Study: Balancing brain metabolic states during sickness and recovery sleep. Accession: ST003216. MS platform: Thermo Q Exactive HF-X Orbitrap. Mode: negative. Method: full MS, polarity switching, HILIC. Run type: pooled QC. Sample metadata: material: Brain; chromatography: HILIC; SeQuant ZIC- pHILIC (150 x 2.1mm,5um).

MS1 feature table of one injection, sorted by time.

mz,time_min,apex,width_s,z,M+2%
121.0294,15.65,4.5e6,48,-,-
158.9253,15.65,3.6e5,48,-,-
115.0763,15.66,5.0e6,5,-,-
196.9385,15.66,3.9e6,9,-,-
78.9590,15.66,3.9e6,9,-,-
219.1754,15.66,3.9e6,48,-,-
87.0451,15.66,3.5e6,27,-,-
94.9903,15.66,2.9e6,10,-,-
176.9607,15.66,1.9e6,5,-,-
171.1392,15.66,1.8e6,8,-,-
166.9938,15.66,1.4e6,7,-,-
174.9610,15.66,1.2e6,14,-,-
174.9752,15.66,9.7e5,10,-,-
138.0195,15.68,3.9e6,17,-,-
801.8225,15.68,3.5e5,10,-,-
724.8325,15.70,8.8e5,7,-,-
174.9766,15.70,5.3e5,6,-,-
157.1233,15.72,4.5e6,10,-,-
78.9590,15.72,3.6e6,28,-,-
548.8667,15.72,3.6e6,9,1,-
96.9695,15.72,2.6e6,28,-,-
84.0090,15.72,1.9e6,5,-,-
372.9024,15.74,5.0e6,10,1,2
94.9901,15.74,2.3e6,8,-,-
746.8144,15.74,5.8e5,7,-,-
281.2485,15.74,4.0e5,3,-,-
647.8407,15.74,3.7e5,5,-,-
570.8487,15.76,1.7e6,8,-,-
234.9234,15.76,1.1e6,115,-,-
768.7959,15.76,4.4e5,6,-,-
122.0327,15.76,4.0e5,668,-,-
100.9855,15.78,4.8e6,5,-,-
101.0607,15.78,4.4e6,9,-,-
394.8843,15.78,3.6e6,7,1,-
592.8309,15.78,1.7e6,6,-,-
614.8128,15.78,1.3e6,6,-,-
812.7601,15.78,3.4e5,5,-,-
790.7781,15.78,3.1e5,5,-,-
258.9129,15.80,4.3e6,5,-,-
416.8664,15.80,3.8e6,7,-,-
